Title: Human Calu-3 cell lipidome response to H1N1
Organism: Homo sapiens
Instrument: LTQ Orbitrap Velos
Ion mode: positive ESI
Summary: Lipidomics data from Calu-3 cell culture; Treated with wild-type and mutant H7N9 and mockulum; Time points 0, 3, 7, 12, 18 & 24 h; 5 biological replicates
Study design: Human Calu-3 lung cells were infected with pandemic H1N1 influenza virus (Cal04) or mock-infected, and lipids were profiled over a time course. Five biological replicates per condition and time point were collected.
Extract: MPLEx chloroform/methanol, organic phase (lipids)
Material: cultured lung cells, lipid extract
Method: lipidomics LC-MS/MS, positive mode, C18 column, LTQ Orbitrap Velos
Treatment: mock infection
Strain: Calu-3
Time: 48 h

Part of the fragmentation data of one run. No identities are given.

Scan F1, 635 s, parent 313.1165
295.2910[17.3]
271.2748[4.3]
267.1502[7.1]
256.9803[100.0]
253.2674[10.6]
227.0117[13.5]
205.0396[15.0]
193.1853[12.2]
174.9684[23.4]
83.0606[25.2]

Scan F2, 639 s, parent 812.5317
794.5536[7.2]
759.3422[3.3]
725.5554[92.7]
714.6542[50.0]
628.2231[3.3]
627.5834[78.5]
605.6567[100.0]
522.9514[3.5]
454.2097[6.3]
207.9532[70.2]

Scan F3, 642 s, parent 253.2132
235.1585[100.0]
217.1521[38.8]
211.0689[15.3]
207.2338[16.6]
197.1422[7.1]
195.0983[14.1]
193.0334[8.4]
175.0947[5.1]
165.1747[5.6]
137.0605[5.3]

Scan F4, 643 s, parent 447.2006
447.2000[100.0]
407.7828[1.0]
391.1378[13.6]
353.1828[22.8]
297.1207[2.1]
241.0591[1.0]
165.0290[2.0]

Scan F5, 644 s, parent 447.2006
431.1566[3.7]
429.2690[3.7]
391.1033[100.0]
353.1490[64.7]
335.0320[3.1]
297.1190[3.3]
289.1478[4.1]

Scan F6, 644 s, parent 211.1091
211.1088[31.7]
193.0985[6.2]
105.0686[11.4]
91.0532[100.0]

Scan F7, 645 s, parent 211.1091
194.0555[4.8]
193.0137[100.0]
175.1596[7.0]
165.1708[18.2]
151.1201[7.9]
136.9904[4.5]
133.0716[16.0]
109.1337[6.1]
105.0560[28.5]
91.0635[10.7]

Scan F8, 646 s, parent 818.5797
818.5862[15.3]
801.4883[39.8]
787.6239[4.3]
782.2863[4.4]
733.3773[11.5]
731.7208[14.6]
728.2937[7.7]
634.2002[6.6]
633.5631[100.0]
536.3033[4.7]

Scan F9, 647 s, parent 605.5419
605.5413[100.0]
265.2492[22.0]
149.1303[11.9]
135.1151[22.3]
123.1153[22.7]
121.0995[32.3]
111.1154[17.5]
109.0998[44.6]
97.0999[31.0]
95.0844[60.4]

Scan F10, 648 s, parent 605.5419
596.6962[27.8]
588.3269[100.0]
587.1818[71.5]
547.3179[25.9]
545.2344[60.2]
539.3754[24.7]
531.4110[38.1]
521.0089[27.3]
265.1922[35.9]
247.3113[25.0]

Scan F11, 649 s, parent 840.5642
823.3655[8.3]
822.3794[4.6]
796.3740[6.1]
753.6377[20.0]
742.6786[9.0]
656.4694[5.7]
655.6204[100.0]
653.5522[4.5]
633.7441[13.1]
207.9532[6.5]

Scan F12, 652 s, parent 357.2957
326.8488[26.9]
316.8538[100.0]
287.0027[11.0]
267.9641[32.9]
240.2281[7.0]
237.9175[5.5]
227.9221[21.4]
115.0375[34.6]
105.0322[26.0]
91.0530[7.1]

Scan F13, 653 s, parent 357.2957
341.1405[10.8]
340.1356[5.8]
339.2086[18.1]
263.0699[3.9]
245.1078[100.0]
240.2390[9.1]
227.1883[18.5]
133.0268[22.4]
114.9846[42.0]
113.0816[9.3]

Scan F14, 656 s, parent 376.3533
376.3523[100.0]
284.2910[28.2]
256.2606[1.3]
119.0840[7.9]
91.0532[18.3]

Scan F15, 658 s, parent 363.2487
346.2726[8.4]
345.2087[32.1]
317.3535[29.5]
303.1160[7.1]
265.0860[12.3]
263.1180[4.0]
247.0928[100.0]
199.2304[3.7]
149.0606[22.7]
99.0664[28.9]

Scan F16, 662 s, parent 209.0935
191.1482[100.0]
181.2139[6.2]
167.2037[5.1]
163.1009[6.2]
149.1038[7.2]
135.1324[11.8]
131.1060[23.0]
125.1345[9.5]
112.9881[4.4]
103.0913[4.1]

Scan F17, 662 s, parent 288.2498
288.2494[55.5]
270.2392[3.9]
227.1973[33.3]
178.0683[9.8]
177.0652[3.5]
106.0849[100.0]

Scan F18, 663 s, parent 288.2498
271.1426[39.0]
270.1821[58.0]
260.1896[3.8]
227.9991[9.0]
227.0932[100.0]
226.2174[11.2]
225.0432[7.6]
191.2054[3.9]
178.0964[12.9]
88.1089[35.7]

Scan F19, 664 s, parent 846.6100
828.6794[13.8]
800.3735[5.1]
759.6448[9.9]
662.2625[4.2]
661.6014[100.0]
659.7239[5.6]
639.5547[9.1]
605.7096[4.1]
564.3128[15.1]
562.0343[11.9]

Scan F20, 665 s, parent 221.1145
203.1471[100.0]
194.0926[8.5]
193.2455[40.6]
180.0056[18.0]
179.1123[10.0]
165.0637[53.0]
163.1003[5.6]
161.1113[51.3]
143.0287[32.9]
135.0075[9.6]

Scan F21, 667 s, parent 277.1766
260.2252[15.7]
259.1636[100.0]
249.0999[18.3]
241.2835[12.1]
231.0187[30.5]
221.1549[92.1]
219.1084[8.1]
217.1076[7.6]
203.1636[13.6]
171.2005[12.1]

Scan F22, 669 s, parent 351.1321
334.2873[10.6]
333.2741[100.0]
315.2102[22.6]
307.1488[12.6]
305.1712[79.5]
291.1249[20.9]
277.2275[18.0]
233.1694[12.4]
200.1254[12.4]
187.1397[10.3]

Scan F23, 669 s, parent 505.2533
447.2005[100.0]
444.1211[3.3]
353.1859[6.4]
180.2093[3.1]
141.1751[3.6]
122.9485[4.1]
108.0431[35.6]

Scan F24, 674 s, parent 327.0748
309.2444[34.4]
281.2538[16.2]
267.0878[17.3]
253.1448[25.7]
251.0162[100.0]
223.0427[19.6]
221.1022[9.9]
207.0984[69.8]
174.9221[7.0]
105.1196[9.6]

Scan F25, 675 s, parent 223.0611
223.0613[100.0]
209.0092[26.2]
207.0298[53.4]
205.0986[4.3]
164.9557[5.1]
145.0631[5.9]
131.0475[1.8]
105.0324[25.0]

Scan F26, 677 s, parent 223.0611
209.0202[4.0]
207.0031[100.0]
205.1237[13.1]
177.0893[11.7]

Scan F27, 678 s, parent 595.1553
595.1537[85.3]
565.1445[8.1]
539.0902[3.7]
509.0825[8.1]
408.0048[3.5]
407.0004[53.8]
393.0807[8.6]
147.1150[7.4]
147.0188[3.6]
117.0086[100.0]

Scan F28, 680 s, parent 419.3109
411.4900[8.4]
410.8328[24.9]
402.2846[7.4]
401.2603[24.2]
293.1365[45.7]
275.0732[100.0]
265.2372[7.4]
148.9962[20.0]
127.1023[51.6]
85.0665[12.7]

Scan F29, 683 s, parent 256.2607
239.1678[45.8]
238.0970[100.0]
221.2047[8.7]
220.2504[18.3]
215.0484[8.0]
212.2198[7.3]
210.2690[9.1]
197.0723[10.4]
195.9973[7.8]
181.1128[7.5]

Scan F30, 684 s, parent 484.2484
395.2012[27.1]
225.1090[100.0]
155.1046[8.5]
153.0890[4.4]
133.0840[3.0]
99.0793[3.3]

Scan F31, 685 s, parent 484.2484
467.2631[100.0]
395.1969[98.6]
225.0872[8.7]

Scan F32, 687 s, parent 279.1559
261.2178[33.7]
243.2080[21.5]
173.1311[24.2]
149.0214[100.0]
137.1306[38.6]
135.1155[32.4]
123.1154[69.1]
121.0997[41.6]
109.0999[74.8]
95.0844[95.0]

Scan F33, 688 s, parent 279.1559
262.1697[15.1]
261.2603[88.6]
243.2209[23.7]
223.1566[13.7]
205.0535[100.0]
177.1721[14.8]
167.1411[16.6]
161.1293[13.1]
149.0262[35.3]
137.0655[18.8]

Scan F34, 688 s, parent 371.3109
355.0654[18.6]
329.0032[8.2]
285.0063[14.8]
268.2599[25.3]
195.0334[100.0]
129.0529[24.7]
116.9665[14.0]
111.0426[25.3]
105.0322[8.1]
101.0584[10.1]

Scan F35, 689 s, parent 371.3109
355.0609[74.9]
353.1174[13.4]
329.0899[8.7]
311.0088[3.9]
268.2445[19.6]
259.1854[100.0]
241.1220[25.5]
146.9696[21.6]
128.9937[19.1]
111.0957[4.6]

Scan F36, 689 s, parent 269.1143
269.1131[100.0]
251.1968[5.5]
239.9157[27.3]
229.9205[91.7]
227.9222[4.7]
213.0641[4.9]
211.9098[7.5]
179.0327[4.8]
123.1154[5.7]
95.0844[5.0]

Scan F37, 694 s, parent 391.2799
373.2381[5.5]
279.0771[100.0]
261.0402[25.0]
166.9604[17.4]
148.9454[88.5]
113.0782[24.7]
71.0925[7.0]

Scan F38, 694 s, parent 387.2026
387.2008[13.5]
331.1259[100.0]
320.8514[5.2]
285.1571[18.6]
275.0662[7.2]
229.0958[81.2]
175.0124[9.2]
160.1030[5.3]
134.9572[4.9]
105.0322[13.1]

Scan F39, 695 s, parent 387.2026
370.3089[18.7]
369.1760[60.7]
355.3484[9.1]
345.0855[6.1]
342.9320[7.0]
331.0683[100.0]
327.1616[10.7]
323.2820[6.2]
285.1505[17.3]
229.0968[28.9]

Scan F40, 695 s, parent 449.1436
449.1425[100.0]
409.7808[4.1]
393.0812[82.6]
337.0190[42.3]
260.9887[84.0]
189.1615[2.9]
147.1149[13.3]

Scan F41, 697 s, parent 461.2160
461.2102[40.9]
444.0509[4.1]
443.1690[11.7]
442.5409[4.6]
405.2090[95.7]
401.2677[4.8]
354.1595[5.6]
353.2532[100.0]

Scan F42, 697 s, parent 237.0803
195.0335[63.0]
134.9769[10.3]
116.9666[100.0]

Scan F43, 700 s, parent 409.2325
409.2323[12.8]
400.8129[11.9]
392.1442[24.6]
391.1984[100.0]
373.3538[9.1]
365.1961[9.5]
363.3497[31.1]
353.2808[7.3]
349.2191[17.7]
187.1546[27.3]

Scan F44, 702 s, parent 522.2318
505.2126[45.6]
504.4365[19.1]
503.6888[4.4]
466.1247[12.2]
449.1365[100.0]
337.3280[9.3]

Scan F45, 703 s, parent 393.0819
376.1091[3.6]
375.2537[12.7]
337.0427[100.0]
333.0319[4.1]
281.1673[6.1]
280.1873[3.4]
150.0086[3.2]
149.0297[3.1]

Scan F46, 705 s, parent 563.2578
563.2585[27.6]
546.3310[48.2]
545.2727[98.9]
535.4996[17.3]
507.2120[100.0]
505.2723[19.4]
503.1689[18.1]
478.0723[23.4]
416.2065[26.2]
400.2440[17.8]

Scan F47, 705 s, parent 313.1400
255.8859[63.1]
193.0985[48.6]
183.0988[36.0]
149.0215[57.8]
129.0530[43.4]
117.0683[20.2]
111.0427[48.8]
107.0479[20.3]
105.0322[60.3]
91.0531[100.0]

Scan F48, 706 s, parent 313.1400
295.2665[46.8]
267.1781[10.3]
253.2215[9.7]
239.0814[37.1]
207.1005[11.8]
205.0416[100.0]
193.0710[9.3]
183.1214[14.0]
149.0606[13.8]
91.0564[19.5]

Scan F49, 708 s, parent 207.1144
191.1423[5.3]
190.1537[8.0]
189.1706[73.1]
161.0405[4.9]
151.0484[14.9]
147.0736[22.3]
136.9917[7.6]
135.1777[6.2]
128.9763[100.0]
124.0591[6.2]

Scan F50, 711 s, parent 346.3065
329.2209[43.7]
328.1805[100.0]
302.2142[14.7]
286.1416[15.1]
283.1898[16.0]
227.2362[40.8]
212.2366[53.7]
211.1478[23.5]
183.1517[54.4]
164.1787[22.8]

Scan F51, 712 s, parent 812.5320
796.6981[9.0]
794.5583[6.4]
793.9451[5.8]
725.4993[95.6]
714.6204[42.0]
627.6602[88.5]
605.6079[98.4]
528.2996[5.2]
454.2265[5.4]
207.9009[100.0]

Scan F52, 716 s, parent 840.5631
823.5927[100.0]
797.6074[3.7]
753.4233[11.7]
742.6290[4.2]
735.5033[3.6]
711.6022[3.4]
655.5950[85.7]
633.6998[8.0]
277.2795[3.7]
207.9384[4.8]

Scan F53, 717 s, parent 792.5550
775.4421[53.5]
774.3853[21.2]
756.4525[9.6]
733.3656[6.4]
732.7062[7.4]
729.2543[6.3]
705.5858[21.1]
607.5989[100.0]
606.6448[20.5]
605.8145[17.0]

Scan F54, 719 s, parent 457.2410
449.1123[26.1]
440.1078[18.6]
439.2683[100.0]
425.3280[16.7]
399.2444[33.8]
397.0521[46.0]
383.1375[17.4]
372.1526[21.9]
286.1924[13.7]
156.1608[22.1]

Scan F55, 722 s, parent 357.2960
326.8489[26.9]
316.8542[100.0]
287.0035[11.5]
276.8125[7.1]
267.9642[31.5]
237.9171[11.5]
227.9222[45.6]
115.0376[34.4]
105.0323[18.2]
91.0531[9.5]

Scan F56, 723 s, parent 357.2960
341.0811[21.0]
340.2384[6.0]
339.1556[25.7]
321.2376[6.3]
297.0533[7.9]
245.1062[100.0]
226.9825[20.0]
132.9651[25.6]
114.9901[32.0]
113.1310[7.8]

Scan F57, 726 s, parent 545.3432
528.1151[78.3]
527.1772[100.0]
489.2100[30.1]
485.1431[59.7]
471.4133[18.6]
460.9784[19.6]
427.2670[23.8]
373.2481[38.5]
313.1714[20.0]
193.1645[23.1]

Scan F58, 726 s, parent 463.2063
407.1569[29.8]
407.0969[24.1]
406.1569[36.2]
355.1886[87.1]
354.1870[100.0]
353.1828[28.4]
338.6623[12.7]
327.3097[11.9]
298.1206[13.9]
165.0287[19.2]

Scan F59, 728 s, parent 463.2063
446.1604[89.4]
445.2547[75.2]
427.0641[16.7]
419.0695[28.5]
407.1918[100.0]
406.1309[17.4]
405.1529[40.4]
403.0643[22.6]
354.3036[26.2]
316.7350[18.3]

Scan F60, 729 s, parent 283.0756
283.0753[100.0]
241.0651[32.4]
227.0436[1.3]

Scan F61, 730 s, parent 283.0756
266.0812[14.1]
265.2104[100.0]
248.2670[4.8]
241.2278[9.1]
226.9460[13.4]
225.1463[6.3]
223.0372[9.8]
199.2552[6.5]
177.0710[6.9]
133.1156[9.6]

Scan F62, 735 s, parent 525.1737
525.1729[42.5]
469.1115[100.0]
413.0495[43.2]
337.0192[70.2]
239.0435[5.8]
147.1148[9.6]

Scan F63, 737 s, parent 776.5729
759.9697[18.9]
758.2983[13.2]
717.3119[6.4]
716.2725[6.7]
704.0466[8.2]
694.3950[6.2]
678.6451[10.5]
591.7518[100.0]
449.4030[11.2]
184.2176[6.0]

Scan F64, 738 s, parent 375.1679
375.1673[52.6]
319.1053[100.0]
263.0435[45.5]

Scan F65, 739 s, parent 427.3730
159.0791[6.2]
147.0642[5.0]
136.0599[3.3]
129.0531[42.1]
111.0428[100.0]
107.0479[4.9]
101.0585[58.1]

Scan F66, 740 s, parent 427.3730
418.7423[5.8]
410.2638[4.7]
409.2102[8.0]
287.1479[23.5]
269.1406[100.0]
128.9675[14.8]
111.0299[3.5]

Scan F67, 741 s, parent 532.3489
515.3583[17.6]
487.3091[100.0]
431.2393[20.4]

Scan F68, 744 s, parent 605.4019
267.2648[30.7]
265.2491[86.0]
247.2384[22.6]
135.1151[46.4]
123.1153[42.1]
121.0995[43.9]
111.1153[35.7]
109.0998[68.5]
97.1001[60.8]
95.0844[100.0]

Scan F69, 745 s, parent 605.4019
587.1069[4.7]
547.3972[100.0]
546.3935[13.8]
265.3314[3.8]

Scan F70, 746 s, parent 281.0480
263.2498[100.0]
245.2604[31.6]
239.0370[7.5]
237.0864[8.2]
235.1474[7.2]
225.2423[13.5]
197.1241[5.8]
191.1883[6.3]
135.1656[11.6]
125.0540[5.1]

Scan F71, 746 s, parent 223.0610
223.0609[100.0]
209.0090[28.2]
207.0297[53.4]
205.1556[1.8]
205.0986[13.5]
164.9556[4.9]
145.0630[20.5]
117.0686[4.3]
107.0480[4.2]
105.0323[54.8]

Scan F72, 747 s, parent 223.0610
206.9968[100.0]
205.1696[27.5]
195.1973[3.7]
187.2161[3.2]
177.0515[21.7]
145.0554[4.0]
105.0275[12.0]

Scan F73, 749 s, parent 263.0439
245.2471[100.0]
235.1946[5.9]
217.2284[7.1]
207.1863[7.4]
205.1851[4.6]
203.2179[7.0]
191.0997[4.1]
179.1871[3.2]
149.1750[3.4]

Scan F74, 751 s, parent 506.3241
489.2964[60.6]
433.2347[100.0]
432.2331[28.5]
431.2304[9.8]
377.1737[54.2]
376.1674[31.8]
312.2549[9.9]
209.0108[6.8]
194.9998[21.8]
108.0432[10.7]

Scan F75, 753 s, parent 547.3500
530.2596[12.5]
529.2464[9.6]
515.2557[8.2]
491.1938[6.9]
489.2863[6.9]
488.2927[6.3]
487.2946[100.0]
371.3492[5.6]

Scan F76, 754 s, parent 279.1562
261.2177[20.5]
201.0428[14.0]
149.0213[100.0]
137.1307[12.9]
135.1152[11.5]
123.1153[24.4]
121.0997[17.5]
109.0998[31.2]
105.0321[11.2]
95.0844[36.7]

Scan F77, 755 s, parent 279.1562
271.8485[19.5]
261.2553[68.3]
243.1986[11.8]
236.1725[7.4]
223.1294[15.3]
205.1199[100.0]
167.0774[9.9]
165.1799[8.9]
149.0341[10.5]
113.0309[7.8]

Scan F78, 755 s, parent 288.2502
288.2495[31.1]
270.2389[4.9]
227.1973[39.1]
178.0684[8.4]
106.0850[100.0]

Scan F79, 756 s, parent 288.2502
271.2227[6.3]
270.2185[20.9]
227.1550[55.9]
178.0606[3.5]
177.1331[3.7]
106.0809[100.0]
88.1120[11.8]

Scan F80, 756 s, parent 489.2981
433.2366[3.5]
377.1733[100.0]
376.1707[64.0]
375.1680[9.1]
321.1114[44.8]
320.1087[41.3]
319.1051[14.4]
265.0497[4.4]
264.0470[8.4]
263.0437[3.3]

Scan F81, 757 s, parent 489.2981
433.2627[100.0]
432.2790[29.0]
431.2470[3.5]
377.1975[12.0]
376.2511[6.4]

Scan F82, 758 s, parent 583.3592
583.3579[43.2]
573.6973[11.6]
571.6634[34.3]
565.3777[53.0]
525.2327[100.0]
523.2968[16.3]
509.4428[18.2]
499.0671[14.5]
497.4384[14.3]
482.4413[15.5]

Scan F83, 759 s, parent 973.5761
487.2902[6.1]
431.2288[38.3]
375.1674[100.0]
319.1048[10.3]

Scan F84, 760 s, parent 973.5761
487.2622[100.0]
431.2458[47.1]
375.1246[51.5]
319.0363[10.0]
262.9539[3.8]

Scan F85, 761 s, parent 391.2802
374.1983[3.9]
373.1889[29.7]
313.1025[4.3]
279.0988[100.0]
268.0316[5.3]
261.0363[37.1]
231.0864[3.0]
167.0527[22.5]
148.9829[97.6]
113.1401[34.1]

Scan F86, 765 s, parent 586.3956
570.4070[10.9]
569.4701[100.0]
568.4718[54.2]
547.2654[16.9]
545.3231[21.3]
544.2163[10.0]
528.3212[16.8]
527.1001[24.7]
526.2209[70.1]
487.3390[36.0]

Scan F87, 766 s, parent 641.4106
632.3870[21.4]
629.6459[24.0]
624.4714[40.0]
623.3735[100.0]
597.4650[19.2]
585.2944[33.6]
583.7375[19.6]
581.4703[58.2]
543.2126[34.7]
511.3647[21.3]

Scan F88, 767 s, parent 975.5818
488.2925[8.9]
487.2896[4.3]
433.2342[20.5]
432.2311[39.0]
431.2292[32.0]
377.1728[37.4]
376.1705[100.0]
375.1661[95.7]
320.1088[10.7]
319.1050[12.7]

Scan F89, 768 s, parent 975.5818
489.2898[62.6]
488.2917[100.0]
487.2919[62.9]
433.1706[25.5]
432.2220[49.2]
431.2175[35.0]
377.2138[19.6]
376.1587[49.0]
375.1390[51.8]
319.1382[10.5]

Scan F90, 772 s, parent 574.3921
558.1660[7.0]
557.1530[3.3]
518.2036[5.6]
517.2054[7.3]
431.2273[15.9]
375.1666[100.0]
319.1058[20.8]
211.1280[3.8]
115.0740[61.3]
101.0583[3.3]

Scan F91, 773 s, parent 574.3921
558.2891[9.2]
557.2147[100.0]
547.1808[9.0]
531.7175[6.8]
530.6496[6.1]
518.3633[15.7]
517.3008[6.1]
487.3479[65.9]
457.3185[9.9]
431.3565[6.9]

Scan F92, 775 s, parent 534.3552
489.3077[100.0]
488.2778[16.9]
433.2503[17.5]
432.2187[7.3]

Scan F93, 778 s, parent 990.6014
974.4664[41.7]
973.3336[100.0]
954.5380[55.6]
919.2213[23.9]
870.2046[26.3]
868.4075[28.9]
853.4591[23.5]
851.2920[26.6]
624.3617[31.2]
531.3622[26.6]

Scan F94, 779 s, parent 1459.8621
1459.8499[100.0]
1434.3290[34.7]
1416.6991[53.8]
1415.3031[36.6]
1404.3601[35.5]
1401.1381[34.0]
1375.6593[28.2]
1300.8077[33.0]
1285.8113[42.3]
443.2964[59.3]

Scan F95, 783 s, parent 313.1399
295.1448[4.2]
209.0929[4.7]
201.0436[7.3]
149.0215[56.3]
129.0527[7.0]
117.0686[4.2]
111.0428[8.6]
105.0323[13.5]
101.0585[4.9]
91.0532[100.0]

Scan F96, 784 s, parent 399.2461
343.1256[5.3]
299.1577[20.2]
243.0960[4.5]
199.0702[100.0]
143.0086[20.8]
124.9983[6.1]
111.0428[3.4]
101.0949[14.1]
98.9831[9.3]

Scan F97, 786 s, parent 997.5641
908.7806[3.9]
798.8285[3.1]
601.3829[3.3]
579.2638[3.8]
531.2529[9.0]
511.2780[46.3]
510.2746[100.0]
509.2714[53.7]

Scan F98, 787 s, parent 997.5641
511.2725[65.9]
510.2775[100.0]
509.2781[56.8]

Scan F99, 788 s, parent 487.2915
431.2288[13.3]
375.1675[100.0]
319.1054[19.6]

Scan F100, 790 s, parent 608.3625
591.3670[100.0]
590.7136[44.3]
565.4734[29.0]
552.1119[96.8]
551.1807[40.8]
549.3466[80.2]
548.5612[35.1]
547.9422[38.6]
535.2721[32.3]
528.4924[34.5]

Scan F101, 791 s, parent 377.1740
377.1731[59.6]
321.1110[100.0]
320.1085[37.1]
319.1046[3.3]
265.0488[42.3]
264.0467[31.2]
263.0430[8.7]
119.0840[4.0]

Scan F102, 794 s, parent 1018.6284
532.2567[91.6]
531.2534[100.0]
375.1476[4.4]
201.1099[6.0]

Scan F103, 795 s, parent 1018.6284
1001.5745[20.3]
1000.8987[13.0]
929.5195[4.2]
801.2150[3.9]
532.3856[95.9]
531.2880[100.0]

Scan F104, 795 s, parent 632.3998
614.1728[9.4]
561.2222[12.5]
547.2274[30.2]
532.2529[12.8]
531.2546[10.3]
443.6891[7.7]
375.1530[14.0]
146.9095[12.9]
146.1157[59.4]
128.1054[100.0]

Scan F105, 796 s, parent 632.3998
624.0375[9.8]
615.3357[13.7]
614.3500[100.0]
587.3561[6.0]
574.3946[16.3]
572.3339[22.5]
547.2619[23.0]
543.3250[10.0]
498.3471[5.7]
146.1005[33.1]

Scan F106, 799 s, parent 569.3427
531.2310[9.0]
513.2180[13.3]
511.2785[100.0]
510.2759[15.9]
475.1671[19.8]
457.1580[11.8]
419.1050[6.0]
393.0801[6.5]
337.0195[12.2]
121.0633[8.6]

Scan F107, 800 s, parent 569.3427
560.6201[18.4]
552.4236[7.9]
551.3465[30.0]
542.7247[5.7]
513.2652[39.2]
511.3195[100.0]
510.3559[20.7]
509.2210[12.8]
449.2018[9.1]
393.1783[7.3]

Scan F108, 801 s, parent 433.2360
377.1442[100.0]
376.1147[29.5]
375.1170[3.9]
322.8540[19.2]
320.8987[27.5]

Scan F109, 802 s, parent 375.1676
375.1674[55.7]
319.1052[100.0]
263.0435[47.3]

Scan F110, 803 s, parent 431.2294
375.1668[100.0]
319.1050[53.9]
263.0438[8.6]
208.9499[3.6]
98.9829[13.6]

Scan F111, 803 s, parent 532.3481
488.2937[38.8]
432.2320[97.0]
431.2288[22.6]
376.1707[100.0]
375.1670[48.7]
339.2841[3.4]
320.1091[3.3]
195.0005[9.6]

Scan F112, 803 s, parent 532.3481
488.2748[100.0]
487.3209[18.2]
432.2346[19.9]
431.2393[7.3]

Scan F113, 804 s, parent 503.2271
503.2249[98.6]
447.1632[72.4]
371.1934[4.9]
353.1829[27.8]
315.1312[6.7]
297.1211[8.5]
217.0958[100.0]
165.0289[7.8]
149.0342[4.4]
135.1150[3.9]

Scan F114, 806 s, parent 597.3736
579.5124[19.3]
567.0436[47.8]
541.1384[100.0]
536.9202[14.2]
535.2272[14.0]
498.3966[10.6]
477.2341[15.9]
437.2777[29.7]
408.3850[12.9]
379.6926[12.0]

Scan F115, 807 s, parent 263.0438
246.1630[11.1]
245.1910[100.0]
221.9991[9.5]
219.2780[9.5]
193.2425[5.9]
184.1281[4.4]
183.0387[6.1]
163.9937[6.0]
159.0049[5.7]
105.0428[9.4]

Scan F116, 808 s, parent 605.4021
563.2140[46.6]
267.2638[47.6]
265.2493[80.1]
135.1148[55.8]
123.1150[29.4]
121.0995[43.3]
111.1159[34.4]
109.0998[100.0]
97.1000[48.1]
95.0845[98.7]

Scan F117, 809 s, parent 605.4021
587.3079[24.5]
562.3076[42.3]
549.2560[43.4]
547.3790[100.0]
546.3638[23.3]
531.7058[17.7]
529.2972[17.7]
267.2713[19.0]
265.2450[42.7]
249.2788[13.6]

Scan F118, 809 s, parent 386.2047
313.1157[51.8]
257.0533[5.0]
215.1400[100.0]
187.1458[3.2]
187.1093[12.0]
159.0783[35.8]
